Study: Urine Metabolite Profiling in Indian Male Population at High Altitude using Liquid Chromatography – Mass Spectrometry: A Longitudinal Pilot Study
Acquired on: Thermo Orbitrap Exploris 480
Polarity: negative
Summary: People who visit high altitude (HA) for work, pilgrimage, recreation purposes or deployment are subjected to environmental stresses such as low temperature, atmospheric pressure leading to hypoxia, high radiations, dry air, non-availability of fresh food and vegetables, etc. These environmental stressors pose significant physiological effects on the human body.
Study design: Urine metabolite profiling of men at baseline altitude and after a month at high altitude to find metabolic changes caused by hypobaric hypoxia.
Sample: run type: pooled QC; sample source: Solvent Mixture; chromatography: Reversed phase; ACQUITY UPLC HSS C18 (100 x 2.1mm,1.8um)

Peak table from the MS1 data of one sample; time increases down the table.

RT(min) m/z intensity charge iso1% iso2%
6.54 369.0813 1.6e7 - - -
6.54 453.1749 6.3e6 - - -
6.54 370.1315 5.8e6 - - -
6.54 362.1628 5.5e6 - - -
6.54 383.0969 4.2e6 - - -
6.54 243.0323 4.0e6 - - -
6.54 326.1056 3.9e6 - - -
6.54 319.1306 3.3e6 - - -
6.54 368.1700 3.1e6 - - -
6.54 250.9680 2.4e6 - - -
6.55 369.1176 1.3e7 - - -
6.55 303.0976 1.2e7 - - -
6.55 173.0813 1.0e7 - - -
6.55 387.1104 9.5e6 - - -
6.55 413.1073 6.5e6 1 22 -
6.55 245.0922 6.1e6 - - -
6.55 167.0707 4.6e6 - - -
6.55 165.0550 3.5e6 - - -
6.55 253.1072 3.3e6 - - -
6.55 297.0063 3.2e6 - - -
6.55 329.1594 2.9e6 - - -
6.55 193.0499 2.9e6 - - -
6.55 315.1438 2.3e6 - - -
6.55 451.1229 2.3e6 - - -
6.55 237.0758 2.3e6 - - -
6.55 425.0896 2.1e6 - - -
6.55 503.2116 2.0e6 - - -
6.57 273.0064 9.8e6 - - -
6.57 227.1280 8.8e6 1 14 -
6.57 313.1646 8.7e6 1 16 -
6.57 477.1755 8.3e6 - - -
6.57 493.1004 7.2e6 - - -
6.57 392.1811 4.9e6 - - -
6.57 258.1337 4.8e6 - - -
6.57 384.0744 4.5e6 - - -
6.57 282.9908 4.3e6 - - -
6.57 343.1206 3.3e6 - - -
6.57 493.2272 2.7e6 - - -
6.57 373.0948 2.6e6 - - -
6.57 271.0272 2.4e6 - - -
6.57 791.3316 2.0e6 - - -
6.57 506.2220 1.9e6 - - -
6.59 141.0917 1.5e7 - - -
6.59 397.1124 1.4e7 1 22 -
6.59 303.1074 1.2e7 - - -
6.59 269.1385 1.1e7 1 16 -
6.59 571.1471 1.0e7 1 32 -
6.59 162.0224 6.8e6 - - -
6.59 357.0813 4.0e6 - - -
6.59 281.0227 3.7e6 - - -
6.59 723.3059 2.4e6 - - -
6.59 287.0949 2.0e6 - - -
6.60 387.2008 1.6e7 1 24 -
6.60 407.1906 1.5e7 1 14 -
6.60 271.1541 1.5e7 1 15 -
6.60 273.0428 1.2e7 - - -
6.60 419.1543 8.3e6 - - -
6.60 308.1526 5.6e6 - - -
6.60 275.0585 4.1e6 - - -
6.60 277.1070 3.6e6 - - -
6.60 245.1021 3.6e6 - - -
6.60 283.0846 3.4e6 - - -
6.60 489.1958 3.2e6 - - -
6.60 393.2114 3.2e6 - - -
6.60 409.1151 2.9e6 - - -
6.60 395.0968 1.9e6 - - -
6.62 373.1853 1.1e7 - - -
6.62 359.1697 9.8e6 1 22 -
6.62 477.2323 9.6e6 - - -
6.62 387.1282 5.7e6 - - -
6.62 388.1420 4.4e6 - - -
6.62 369.1541 3.9e6 - - -
6.62 461.1649 3.2e6 - - -
6.62 234.9731 3.0e6 - - -
6.62 590.2251 2.7e6 - - -
6.62 399.1467 2.7e6 - - -
6.62 411.1644 2.0e6 - - -
6.64 499.2166 1.1e7 - - -
6.64 229.1437 8.6e6 - - -
6.64 399.1645 8.2e6 - - -
6.64 333.1543 7.6e6 1 21 -
6.64 216.1233 6.6e6 - - -
6.64 390.1576 6.1e6 - - -
6.64 299.1125 5.9e6 - - -
6.64 199.0063 5.7e6 - - -
6.64 239.0916 5.2e6 - - -
6.64 471.1490 4.6e6 - - -
6.64 407.1366 4.5e6 - - -
6.64 409.1701 4.4e6 - - -
6.64 348.1472 3.9e6 - - -
6.64 345.1178 3.7e6 - - -
6.64 405.2114 3.4e6 - - -
6.64 310.0743 3.1e6 - - -
6.64 539.2476 3.1e6 - - -
6.64 330.1911 3.0e6 - - -
6.64 235.1000 2.9e6 - - -
6.64 303.1439 2.2e6 - - -
6.65 414.1940 1.2e7 - - -
6.65 175.0969 1.1e7 - - -
6.65 167.0344 7.0e6 - - -
